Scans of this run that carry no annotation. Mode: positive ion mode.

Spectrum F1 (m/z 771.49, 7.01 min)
m/z|intensity
771.48|1000
771.56|296
226.95|253
404.86|211
303.15|202
385.24|202
203.05|197
547.21|197
183.10|193
276.92|188
549.75|188
771.70|178
768.61|169
501.41|164
334.75|160
334.17|155
589.86|155
590.77|155

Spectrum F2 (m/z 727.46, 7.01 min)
m/z|intensity
727.45|1000
306.14|260
158.96|218
220.19|213
287.14|209
676.54|197
610.72|188
271.16|184
72.43|176
596.79|176
641.39|176
276.12|172
363.86|172
369.17|172
415.13|172
213.11|167
193.12|159
449.29|159

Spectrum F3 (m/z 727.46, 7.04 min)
m/z|intensity
727.46|1000
685.93|136
479.24|129
253.13|126
371.18|124
214.12|121
601.31|121
527.07|119
127.04|117
497.32|112
725.80|112
603.75|102
643.39|102
171.07|100
668.56|98
172.08|95
97.68|93
217.12|90

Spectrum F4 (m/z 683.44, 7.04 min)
m/z|intensity
683.44|1000
597.34|302
683.53|255
247.10|193
105.81|182
373.20|182
173.04|175
96.25|171
112.05|171
235.17|167
539.67|167
429.35|164
416.87|156
49.24|153
436.21|153
504.95|153
167.71|149
135.00|146

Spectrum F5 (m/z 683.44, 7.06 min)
m/z|intensity
683.43|1000
303.12|156
538.73|153
127.05|145
435.22|145
323.99|142
331.18|142
557.39|142
66.04|139
203.55|139
199.10|133
111.06|130
486.44|127
271.16|125
305.17|122
156.08|113
347.18|113
627.44|110

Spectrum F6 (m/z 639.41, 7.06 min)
m/z|intensity
639.41|1000
553.29|332
70.01|255
289.00|238
143.09|221
251.13|213
128.95|208
155.07|208
636.14|200
111.04|196
234.75|187
562.77|187
596.94|187
552.77|183
214.12|179
259.02|179
393.32|174
226.95|170

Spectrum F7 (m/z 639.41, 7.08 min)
m/z|intensity
639.41|1000
259.11|169
97.00|139
371.16|131
581.24|122
553.32|120
335.18|113
553.48|109
460.85|107
349.19|105
499.42|105
391.20|101
403.26|101
304.89|99
165.09|96
639.51|96
423.75|94
484.75|94

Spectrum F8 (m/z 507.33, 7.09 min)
m/z|intensity
507.33|1000
505.32|622
342.87|527
371.17|441
261.12|394
171.07|378
184.07|346
463.29|339
75.16|331
95.09|323
240.92|323
279.12|323
433.27|315
490.12|315
286.99|307
324.87|307
338.22|291
226.00|283

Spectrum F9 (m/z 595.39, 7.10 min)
m/z|intensity
595.38|1000
509.28|263
546.02|150
347.16|144
163.13|133
230.11|119
451.99|117
223.56|113
214.11|108
172.07|106
326.82|106
349.18|106
378.90|106
227.13|104
282.87|104
71.79|102
171.07|100
259.12|97

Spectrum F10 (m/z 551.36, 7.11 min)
m/z|intensity
551.35|1000
465.25|321
78.55|276
259.95|249
185.05|244
263.18|231
345.20|222
305.16|217
440.07|217
55.49|213
551.43|213
124.05|204
171.05|204
156.08|199
326.90|199
359.55|199
426.20|190
466.26|190

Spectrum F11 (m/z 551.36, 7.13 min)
m/z|intensity
551.36|1000
156.07|159
199.09|126
142.06|109
115.97|93
465.24|90
453.93|89
551.43|86
200.10|84
256.88|83
457.33|81
259.04|78
136.12|73
278.90|72
462.85|72
113.22|70
192.41|70
215.09|70

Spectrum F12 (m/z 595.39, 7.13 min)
m/z|intensity
595.38|1000
509.27|234
186.08|229
127.03|202
137.06|202
525.29|202
562.37|202
153.16|197
243.12|197
216.98|193
271.11|188
310.87|188
365.22|179
230.48|170
331.17|170
158.98|165
382.84|161
469.23|156

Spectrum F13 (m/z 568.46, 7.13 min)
m/z|intensity
311.29|1000
369.36|494
394.37|472
328.31|308
223.58|302
394.35|286
350.89|280
565.37|280
225.79|264
368.41|253
566.34|253
245.71|247
322.87|247
102.10|242
123.12|242
220.93|242
246.13|236
362.86|236

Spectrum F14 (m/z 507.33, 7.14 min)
m/z|intensity
507.32|1000
310.75|211
165.08|196
172.07|196
393.09|185
503.26|182
156.19|178
259.10|175
142.06|167
348.29|167
392.85|167
505.34|167
262.04|164
375.84|164
504.32|160
381.19|156
123.04|153
319.15|153

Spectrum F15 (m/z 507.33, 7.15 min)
m/z|intensity
507.33|1000
421.22|175
155.07|172
199.09|132
141.05|121
505.35|114
171.06|108
256.50|96
127.04|93
188.07|93
97.61|88
259.12|88
487.31|85
277.15|82
112.05|79
498.60|79
243.12|77
325.82|77

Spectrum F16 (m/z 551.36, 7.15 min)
m/z|intensity
551.35|1000
465.24|216
551.27|216
551.70|202
456.24|188
163.94|167
461.26|160
117.96|157
549.42|157
115.96|153
201.08|150
435.27|150
515.36|150
140.08|146
212.98|146
464.33|146
549.33|146
127.03|143

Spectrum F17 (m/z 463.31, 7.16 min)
m/z|intensity
463.31|1000
377.19|146
377.24|143
127.04|137
361.80|137
199.10|131
207.90|129
255.02|126
365.88|126
235.07|123
273.14|123
397.19|123
463.37|123
188.06|114
241.11|114
107.09|111
139.07|111
378.20|111

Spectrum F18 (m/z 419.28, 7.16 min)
m/z|intensity
419.28|1000
313.15|228
121.03|207
293.13|203
359.18|195
142.06|183
262.04|183
419.21|163
417.31|159
419.13|150
388.66|142
305.20|138
363.31|138
399.23|138
281.08|134
348.19|126
416.33|126
203.35|114

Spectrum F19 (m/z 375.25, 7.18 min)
m/z|intensity
375.25|1000
177.09|313
275.07|277
359.21|271
375.20|271
221.15|265
141.03|253
283.95|229
118.08|217
249.11|211
322.15|211
281.18|193
289.15|193
329.84|193
266.76|181
86.08|126
361.18|90

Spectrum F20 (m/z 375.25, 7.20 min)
m/z|intensity
375.25|1000
108.34|193
249.11|189
135.25|179
171.09|166
269.60|166
223.98|156
145.04|140
319.19|130
248.10|123
111.04|116
246.13|116
188.03|113
66.27|100
243.19|93
183.83|73
336.87|66
153.98|50

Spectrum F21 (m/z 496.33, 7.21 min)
m/z|intensity
158.96|1000
496.33|1000
261.12|818
226.95|754
367.24|676
306.65|637
369.14|624
392.27|585
74.91|546
400.84|546
443.33|533
359.19|520
359.24|520
451.24|520
173.13|494
197.07|494
419.18|494
300.87|481

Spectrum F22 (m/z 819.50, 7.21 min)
m/z|intensity
283.02|1000
350.90|495
692.41|495
537.50|486
460.85|457
232.09|428
634.22|419
301.03|381
331.23|381
465.79|381
552.29|381
274.03|371
463.80|352
223.08|343
230.92|343
271.05|343
560.47|343
685.43|333

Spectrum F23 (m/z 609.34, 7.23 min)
m/z|intensity
609.34|1000
333.64|214
354.85|214
609.22|198
197.08|185
380.71|185
592.81|185
516.79|177
133.98|161
153.05|161
535.35|153
325.21|149
477.36|149
219.01|145
249.12|145
371.14|145
477.33|145
360.90|133

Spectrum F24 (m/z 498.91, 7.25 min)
m/z|intensity
496.32|1000
496.83|731
155.07|596
470.90|510
371.15|500
159.12|481
366.23|461
429.30|452
203.05|442
431.26|442
158.96|433
300.89|423
439.24|404
175.04|394
185.16|394
497.33|385
328.85|365
325.15|336

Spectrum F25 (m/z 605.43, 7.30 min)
m/z|intensity
605.42|1000
605.47|383
569.87|255
605.30|217
107.08|204
332.00|204
331.23|196
196.16|179
562.38|174
585.36|174
135.07|170
184.98|166
365.31|162
415.26|157
440.18|157
541.78|149
277.18|145
323.60|145

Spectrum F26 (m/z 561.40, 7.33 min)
m/z|intensity
561.39|1000
214.16|230
93.91|196
144.95|196
349.92|163
358.16|163
330.88|156
211.09|152
541.36|152
108.95|148
336.82|148
237.03|144
364.84|144
367.20|144
471.34|141
221.91|137
407.25|137
532.42|137

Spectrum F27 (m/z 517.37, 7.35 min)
m/z|intensity
517.37|1000
401.17|258
517.29|226
219.13|221
280.11|216
405.84|211
251.13|205
370.23|205
171.06|200
290.15|195
332.32|189
382.84|184
400.84|179
389.98|174
158.96|158
511.10|158
517.25|158
517.46|158

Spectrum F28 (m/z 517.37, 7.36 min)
m/z|intensity
517.37|1000
322.88|269
244.89|245
235.13|241
429.40|241
177.09|236
347.00|227
246.89|222
345.22|213
209.08|204
375.28|204
467.28|204
497.00|204
106.07|199
151.15|194
217.12|194
211.10|185
262.17|185

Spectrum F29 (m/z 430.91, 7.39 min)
m/z|intensity
429.32|1000
222.91|173
161.02|166
156.34|163
391.28|159
158.96|141
401.32|138
294.91|134
429.17|134
345.28|131
226.95|127
406.17|127
151.03|124
300.90|120
431.30|120
311.28|110
371.17|110
333.19|106

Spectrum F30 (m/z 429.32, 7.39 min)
m/z|intensity
429.32|1000
226.96|358
359.82|261
158.96|253
65.54|249
241.61|183
173.08|175
311.28|171
353.00|167
387.15|167
228.46|163
110.07|160
69.74|148
261.15|148
291.16|140
429.25|136
169.05|132
255.20|125

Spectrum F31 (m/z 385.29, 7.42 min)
m/z|intensity
385.29|1000
295.88|256
325.24|213
383.20|185
353.27|166
378.78|161
221.85|156
342.80|142
276.81|118
344.14|118
385.46|33

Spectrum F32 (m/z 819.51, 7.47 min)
m/z|intensity
283.02|1000
158.97|709
482.79|365
488.34|358
385.27|344
81.22|331
401.21|331
252.90|311
368.15|311
419.32|311
331.32|304
555.29|304
686.44|304
487.40|291
473.48|284
226.95|263
569.67|263
230.57|250

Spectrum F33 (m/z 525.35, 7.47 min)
m/z|intensity
525.37|1000
525.34|745
522.78|410
335.94|317
181.08|311
119.09|286
111.04|273
165.09|273
340.20|267
223.13|261
335.20|255
523.31|255
329.29|242
226.95|236
510.83|236
230.92|230
525.41|230
346.82|211

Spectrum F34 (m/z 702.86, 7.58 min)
m/z|intensity
158.96|1000
226.95|848
491.80|491
205.07|482
109.10|473
190.97|473
677.81|473
362.92|464
56.39|428
261.07|428
70.37|420
219.17|411
371.16|411
477.22|411
408.20|384
353.22|375
371.25|375
386.13|375

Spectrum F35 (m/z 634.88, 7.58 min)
m/z|intensity
226.95|1000
631.27|475
251.12|419
280.12|350
576.91|337
258.16|325
533.72|319
167.17|312
269.15|312
303.07|300
522.79|294
226.99|288
156.88|281
292.91|281
457.45|281
267.11|275
511.09|275
610.08|275

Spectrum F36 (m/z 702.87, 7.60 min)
m/z|intensity
226.95|1000
158.96|463
696.68|289
219.13|236
113.13|195
227.96|191
409.26|191
331.20|187
233.15|179
391.84|179
97.07|175
121.36|175
135.08|175
228.97|175
546.37|175
543.34|171
629.70|171
699.55|171

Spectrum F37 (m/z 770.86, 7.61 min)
m/z|intensity
226.95|1000
158.96|505
391.20|274
387.28|270
371.17|255
336.86|240
222.13|235
293.11|235
615.49|235
227.96|221
362.96|216
295.13|211
459.42|211
740.48|211
114.75|206
226.98|206
445.27|206
648.74|206

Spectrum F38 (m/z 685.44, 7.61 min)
m/z|intensity
685.44|1000
405.84|330
406.74|263
289.10|258
305.15|258
502.28|253
233.18|247
133.09|242
251.13|237
615.39|237
661.94|232
249.18|222
276.17|222
483.22|222
585.54|222
207.16|217
516.75|217
211.11|206

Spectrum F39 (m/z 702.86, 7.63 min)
m/z|intensity
226.95|1000
362.96|183
158.96|170
298.92|163
184.07|160
361.17|160
168.08|157
197.09|153
345.81|153
611.66|150
90.98|147
163.66|143
213.12|143
222.90|143
295.14|137
373.17|137
342.23|133
362.93|133

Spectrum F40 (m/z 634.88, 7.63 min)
m/z|intensity
226.95|1000
158.96|456
231.04|330
277.17|291
123.12|281
589.33|267
383.23|257
91.29|252
444.77|252
573.83|238
617.50|238
95.08|228
227.95|223
359.25|209
553.28|209
321.20|204
634.89|204
460.82|184

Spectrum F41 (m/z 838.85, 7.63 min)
m/z|intensity
286.99|1000
226.95|667
600.84|423
158.96|399
294.93|381
159.96|303
172.12|286
417.30|286
176.05|268
102.58|262
301.21|262
376.24|256
681.43|256
426.87|244
586.82|244
91.34|238
597.78|238
779.53|238

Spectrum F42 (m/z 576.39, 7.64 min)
m/z|intensity
371.16|1000
441.97|604
442.79|555
439.15|535
372.16|525
505.37|515
158.97|495
373.13|495
464.76|475
311.18|465
249.11|456
278.17|446
226.90|436
226.95|416
301.22|396
506.76|386
576.39|376
251.08|356

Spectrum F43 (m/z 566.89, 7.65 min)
m/z|intensity
226.95|1000
158.97|698
99.76|325
195.11|320
302.27|314
547.33|308
162.94|302
347.13|278
503.06|272
108.08|266
87.19|260
144.93|254
167.81|243
277.19|237
435.31|237
159.14|231
447.35|231
429.27|225

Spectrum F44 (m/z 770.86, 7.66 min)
m/z|intensity
158.96|1000
226.95|737
362.94|439
322.99|313
768.62|288
153.05|278
770.49|263
226.98|242
361.20|232
227.95|227
484.87|222
496.83|222
753.58|217
124.84|212
321.85|212
517.41|212
448.12|202
586.84|202

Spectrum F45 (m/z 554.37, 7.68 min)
m/z|intensity
554.37|1000
129.90|304
467.33|298
236.15|287
149.14|271
247.92|260
416.86|254
464.29|249
133.08|227
158.96|227
552.36|227
140.96|215
146.88|215
117.96|204
504.84|204
543.36|204
552.47|204
259.68|199

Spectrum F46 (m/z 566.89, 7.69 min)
m/z|intensity
158.96|1000
226.96|515
66.95|327
532.36|298
162.94|287
430.92|287
564.36|287
529.82|269
387.12|263
363.83|251
227.95|246
491.29|246
169.04|228
271.15|228
194.09|222
275.12|222
366.82|222
406.23|222

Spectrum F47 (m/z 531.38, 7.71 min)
m/z|intensity
531.38|1000
395.29|339
198.13|298
263.16|286
158.96|280
183.17|280
341.24|280
274.16|274
405.29|274
473.30|268
160.01|262
179.10|262
389.33|256
529.35|256
529.47|250
276.15|244
133.08|226
261.11|226

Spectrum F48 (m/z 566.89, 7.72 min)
m/z|intensity
158.96|1000
213.93|222
95.86|213
297.15|213
532.87|213
554.35|201
400.28|197
101.73|193
113.86|193
324.23|193
471.32|193
532.36|193
90.98|184
91.98|180
311.25|180
356.79|180
509.31|180
205.13|176

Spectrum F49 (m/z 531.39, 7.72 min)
m/z|intensity
531.38|1000
226.95|335
275.12|302
261.07|274
487.33|268
482.79|262
487.36|257
214.12|251
529.32|240
375.31|229
281.17|224
179.06|212
210.24|212
393.23|212
256.16|184
334.16|184
389.29|184
263.13|179

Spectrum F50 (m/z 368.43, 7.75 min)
m/z|intensity
368.42|1000
54.28|184
210.10|146
368.18|139
202.67|133
301.17|130
134.73|114
74.71|101
309.17|98
243.13|95
226.84|89
356.18|25

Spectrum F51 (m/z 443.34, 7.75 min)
m/z|intensity
443.34|1000
287.68|298
327.19|287
443.28|275
443.39|269
225.04|257
263.12|257
111.11|234
440.84|205
441.23|205
443.38|205
341.18|199
381.66|181
128.95|175
385.95|164
229.69|158
161.13|152
384.87|94

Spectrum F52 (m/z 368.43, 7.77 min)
m/z|intensity
368.42|1000
45.38|178
324.31|158
129.91|154
325.20|134
324.19|128
175.15|111
325.32|101
368.30|91
350.16|81
120.27|44
183.26|40

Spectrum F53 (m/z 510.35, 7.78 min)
m/z|intensity
510.34|1000
253.15|818
371.16|800
230.01|746
121.07|709
321.75|673
371.27|673
507.32|673
213.13|655
307.80|655
221.14|636
123.04|618
371.19|618
191.06|600
317.23|582
362.84|582
487.77|582
307.09|563

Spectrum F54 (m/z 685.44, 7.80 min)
m/z|intensity
685.44|1000
685.54|201
151.03|178
135.06|165
683.45|165
177.10|162
301.14|162
363.28|158
597.46|158
439.27|155
680.78|152
329.32|149
546.35|149
571.52|145
571.90|145
649.39|145
657.33|145
683.33|145

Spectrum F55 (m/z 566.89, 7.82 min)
m/z|intensity
158.96|1000
226.95|453
304.19|225
532.38|216
81.89|208
123.04|203
283.26|191
532.86|191
565.39|191
58.47|178
390.86|178
535.83|178
564.36|178
188.98|169
371.17|169
276.15|165
277.14|165
291.22|165

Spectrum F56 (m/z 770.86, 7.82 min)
m/z|intensity
226.95|1000
158.96|462
755.96|269
160.97|229
361.28|221
362.93|221
277.23|213
50.85|209
430.91|194
770.82|194
677.46|182
770.65|182
159.03|178
168.80|178
179.11|170
195.02|170
329.18|166
342.81|166

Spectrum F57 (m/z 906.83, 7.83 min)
m/z|intensity
226.95|1000
430.91|417
286.98|385
360.92|342
133.98|278
160.96|278
362.92|257
415.36|257
60.94|246
819.58|246
759.76|241
904.23|241
451.31|235
771.99|235
220.59|230
371.14|225
903.65|225
98.02|219

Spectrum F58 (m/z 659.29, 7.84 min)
m/z|intensity
659.29|1000
252.87|203
391.18|196
659.44|169
478.89|148
405.28|136
96.32|128
491.28|126
226.96|123
492.84|121
495.32|121
659.49|121
433.31|119
320.87|116
347.18|116
247.87|114
352.86|111
277.20|109

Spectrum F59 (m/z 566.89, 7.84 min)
m/z|intensity
226.95|1000
76.67|371
90.91|312
546.69|306
536.31|294
564.36|276
300.88|265
228.04|259
245.10|259
138.13|253
85.59|247
136.05|247
46.44|241
313.19|235
415.19|224
503.25|224
131.11|218
179.07|218

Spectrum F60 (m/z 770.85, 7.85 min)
m/z|intensity
226.95|1000
158.96|511
362.92|408
645.99|287
768.98|273
149.03|269
660.30|256
159.97|247
138.46|242
135.00|229
67.18|220
85.51|220
507.23|206
227.96|202
287.20|202
307.19|202
364.95|202
770.52|197

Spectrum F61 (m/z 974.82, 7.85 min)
m/z|intensity
659.30|1000
226.95|569
660.29|569
430.91|562
362.92|496
119.45|438
659.39|401
158.96|394
121.72|372
658.57|365
974.63|365
592.21|358
431.02|350
766.96|350
841.48|328
501.37|321
305.00|314
972.69|307

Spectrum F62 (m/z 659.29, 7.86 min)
m/z|intensity
659.29|1000
391.17|39
526.19|25
582.25|25
658.92|23
659.62|23
375.24|21
495.27|20
128.24|19
361.27|19
366.84|19
392.16|19
527.75|18
578.45|18
583.24|18
231.12|18
659.57|17
208.59|17

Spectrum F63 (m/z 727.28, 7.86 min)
m/z|intensity
659.29|1000
660.29|411
685.43|197
661.29|110
686.44|92
391.18|60
518.68|58
687.44|57
726.97|57
727.15|56
209.13|54
725.42|52
542.86|50
54.68|49
320.86|49
488.78|49
688.43|49
658.65|47

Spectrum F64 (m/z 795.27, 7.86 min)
m/z|intensity
659.28|1000
660.29|542
661.29|305
158.96|210
226.95|181
795.54|135
537.50|104
398.97|102
471.20|98
606.14|98
727.58|98
793.51|95
327.12|91
362.25|91
445.26|91
660.17|91
99.08|89
167.05|87

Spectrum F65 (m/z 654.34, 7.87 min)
m/z|intensity
337.02|1000
581.24|575
582.24|480
393.09|354
637.31|319
469.11|291
525.18|244
581.08|220
239.05|217
169.08|213
597.39|213
638.31|209
133.10|205
470.13|205
516.00|205
254.97|201
599.24|201
337.07|189

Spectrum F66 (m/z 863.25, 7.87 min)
m/z|intensity
659.29|1000
158.96|784
226.95|490
660.29|380
90.98|327
320.86|269
659.41|269
159.97|260
727.26|260
330.04|240
86.84|231
200.96|221
727.30|221
661.27|207
590.79|202
518.97|197
51.94|192
208.51|192

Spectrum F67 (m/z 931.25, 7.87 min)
m/z|intensity
226.95|1000
659.28|705
158.96|458
727.27|380
698.90|319
532.81|313
660.28|313
260.96|301
298.15|301
229.00|295
121.96|283
288.93|283
317.90|283
420.01|283
660.40|283
287.20|277
91.51|271
222.78|271

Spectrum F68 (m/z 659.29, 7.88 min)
m/z|intensity
659.29|1000
396.60|85
439.20|82
392.17|77
383.14|76
65.77|72
619.36|70
495.32|65
382.26|64
589.34|62
659.56|62
252.88|60
289.11|59
656.62|59
279.19|58
391.16|57
491.31|57
601.86|57

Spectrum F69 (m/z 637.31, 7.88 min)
m/z|intensity
581.24|1000
337.03|940
158.97|576
525.18|430
393.08|384
582.24|364
226.95|354
147.12|344
605.41|265
469.11|252
526.18|219
568.63|192
616.73|185
634.40|185
394.51|182
130.64|179
239.04|179
605.50|176

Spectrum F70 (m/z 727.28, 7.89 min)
m/z|intensity
659.29|1000
685.44|715
660.30|516
686.43|466
158.97|203
657.59|196
701.55|189
502.86|185
632.05|182
226.96|178
321.85|171
661.29|171
252.08|167
505.93|164
78.30|157
135.00|157
379.83|153
661.62|149

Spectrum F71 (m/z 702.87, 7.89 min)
m/z|intensity
659.29|1000
158.96|660
226.95|573
660.30|372
226.92|121
124.82|116
334.25|114
703.06|112
677.28|105
468.38|103
308.18|100
226.98|96
252.13|94
661.29|89
405.22|87
655.60|87
662.37|85
55.61|84

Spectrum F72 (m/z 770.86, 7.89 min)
m/z|intensity
226.95|1000
158.96|486
362.92|282
97.22|231
313.09|216
185.14|208
192.07|200
162.94|188
251.11|184
487.40|180
68.92|177
247.05|177
304.16|177
437.29|177
659.30|177
228.96|173
388.30|173
701.47|173

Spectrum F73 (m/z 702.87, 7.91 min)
m/z|intensity
226.95|1000
660.30|461
158.96|297
659.30|258
267.44|186
660.26|180
227.95|173
579.33|173
373.25|167
159.97|163
429.29|160
130.26|157
563.29|157
375.24|154
699.53|154
343.11|150
371.18|150
372.15|150

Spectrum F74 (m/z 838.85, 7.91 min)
m/z|intensity
226.95|1000
286.99|360
265.01|286
268.98|226
158.96|206
144.30|177
66.02|157
520.84|154
529.27|146
430.92|140
287.10|137
420.83|137
649.39|137
336.50|131
421.36|131
437.82|131
173.09|129
806.59|126

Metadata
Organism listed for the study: Actinomyces
Mass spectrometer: maXis
Project: ICBG Stuffs Upload
Tags: proteomics
Accession: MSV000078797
